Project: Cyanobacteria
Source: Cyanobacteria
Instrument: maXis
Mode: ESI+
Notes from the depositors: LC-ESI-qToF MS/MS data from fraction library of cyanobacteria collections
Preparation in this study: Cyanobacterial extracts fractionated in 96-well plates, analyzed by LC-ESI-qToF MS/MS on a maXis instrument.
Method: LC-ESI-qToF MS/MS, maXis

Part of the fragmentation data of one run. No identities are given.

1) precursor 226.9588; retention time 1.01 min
**over 70%** 158.961
**30 to 70%** 143.957; 90.975
**10 to 30%** 161.968; 114.956; 141.957; 184.987; 145.952; 185.890
**up to 10%** 116.967; 190.880; 163.934; 145.931; 174.983

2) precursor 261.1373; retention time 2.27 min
**over 70%** 155.998; 182.115; 132.955; 180.943; 246.088; 162.978; 210.034; 219.929; 158.968
**30 to 70%** 183.154; 156.959; 259.107; 225.145; 244.972

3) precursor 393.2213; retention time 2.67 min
**over 70%** 149.020
**30 to 70%** 113.134
**10 to 30%** 195.024; 98.941; 267.904; 314.957; 349.894; 289.924; 317.956; 335.981; 308.960; 194.877; 279.156; 357.191

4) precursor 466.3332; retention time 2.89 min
**over 70%** 412.285
**30 to 70%** 430.292
**10 to 30%** 448.307; 337.251; 413.279; 320.249; 227.138; 431.293; 432.289; 227.177; 338.248
**up to 10%** 463.230; 263.130; 357.127

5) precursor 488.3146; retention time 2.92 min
**over 70%** 311.923; 378.059; 263.075; 356.071; 418.668; 363.368; 348.990; 405.968; 212.931; 375.058; 158.965; 355.249; 133.099; 206.126

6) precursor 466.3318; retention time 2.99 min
**over 70%** 412.283
**30 to 70%** 430.294; 413.286
**10 to 30%** 431.297; 337.250; 448.302
**up to 10%** 449.309; 319.238; 213.158; 338.253; 227.139; 211.147; 199.146; 414.293

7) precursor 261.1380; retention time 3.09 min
**over 70%** 259.072; 191.122; 162.972
**30 to 70%** 245.042; 173.855; 191.971; 179.964; 220.053; 129.093; 259.113; 209.077; 177.912; 189.969; 130.022

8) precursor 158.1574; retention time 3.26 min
**over 70%** 97.996; 136.999
**30 to 70%** 128.080; 102.095; 128.051; 156.045; 101.005; 117.059; 128.949; 106.996; 116.004; 114.947; 73.034; 136.004

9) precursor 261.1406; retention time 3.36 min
**over 70%** 183.068; 259.107
**30 to 70%** 191.844; 222.011; 238.842; 170.965; 242.130; 237.945; 242.108; 259.227; 259.277; 101.949; 192.064; 208.140

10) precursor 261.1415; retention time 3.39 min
**over 70%** 110.100; 192.984; 233.731; 259.085; 226.177; 254.114; 179.954; 182.123; 207.142; 117.074; 238.099; 181.954; 137.064; 209.043

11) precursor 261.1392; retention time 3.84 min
**over 70%** 259.072; 259.113; 259.123; 202.035
**30 to 70%** 160.976; 226.955; 235.160; 139.070; 161.062; 227.171; 171.147; 102.997; 237.868; 179.962

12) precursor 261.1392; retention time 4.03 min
**over 70%** 179.961; 259.110
**30 to 70%** 213.989; 245.156; 181.083; 107.966; 219.935; 235.169; 142.975; 161.133; 203.103; 217.988; 183.121; 259.078
